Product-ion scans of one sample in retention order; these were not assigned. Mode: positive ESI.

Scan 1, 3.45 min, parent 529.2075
strong (>30%): 322.123 321.121 277.127 136.064
medium (5-30%): 501.209 412.199 395.168 339.146 338.149 325.941 306.119 265.126 248.105 193.095

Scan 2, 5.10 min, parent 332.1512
strong (>30%): 149.051
medium (5-30%): 310.986 289.087 271.120 234.100 226.056 212.113 207.111 200.147 173.045 172.935 150.005 109.054 105.021

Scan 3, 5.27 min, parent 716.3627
strong (>30%): 294.277 276.265
medium (5-30%): 609.132 544.988 295.278 277.270 275.261 266.811 261.034 259.235 210.214 202.859 169.215 109.090

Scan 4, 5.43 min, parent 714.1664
strong (>30%): 714.164 472.001 471.002
medium (5-30%): 712.185 496.119 473.002 439.021 409.987 406.989 406.026 203.179 179.027 143.072 114.084

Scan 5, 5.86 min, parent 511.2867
strong (>30%): 511.284
medium (5-30%): 478.336 404.971 391.248 337.101 323.194 279.093 266.077 257.991 239.047 212.989 163.024 161.086 135.113

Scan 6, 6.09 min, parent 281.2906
strong (>30%): 281.291 97.063
medium (5-30%): 263.902 167.145 153.130 134.084 99.035 97.045
weak (<5%): 199.108 195.184 147.957 128.051 98.069 57.036

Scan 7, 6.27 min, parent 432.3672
strong (>30%): 432.365
medium (5-30%): 365.195 331.180 308.764 280.133 237.152 229.927 162.105 144.091 116.067 105.064 105.043 98.968 79.039

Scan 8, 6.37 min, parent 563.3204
strong (>30%): 563.316 104.094
medium (5-30%): 561.403 514.755 374.174 292.304 275.145 263.122 215.170 190.162 186.930 184.065 157.092 132.094

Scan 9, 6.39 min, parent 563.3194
strong (>30%): 563.318
medium (5-30%): 391.209 358.141 270.231 267.129 176.071 166.092 161.129 157.084 147.107 132.075 116.024 104.095 95.073

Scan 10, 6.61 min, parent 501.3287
strong (>30%): 445.264 104.094
medium (5-30%): 471.803 461.053 446.445 446.271 445.974 401.242 343.178 209.127 176.977 163.101 105.090 86.084

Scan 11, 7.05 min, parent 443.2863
strong (>30%): 443.285 360.248
medium (5-30%): 426.343 389.248 388.313 388.243 318.235 245.121 244.085 243.107 217.061 148.028 134.995 132.975

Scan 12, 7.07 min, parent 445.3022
strong (>30%): 445.301 443.283
medium (5-30%): 443.342 388.245 360.247 246.123 245.124 243.107 206.073 195.006 150.044 148.029 126.021 66.967

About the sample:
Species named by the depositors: Porites
Acquired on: maXis
Sample: method: maXis QTOF
Data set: Coral Interface Metabolomics
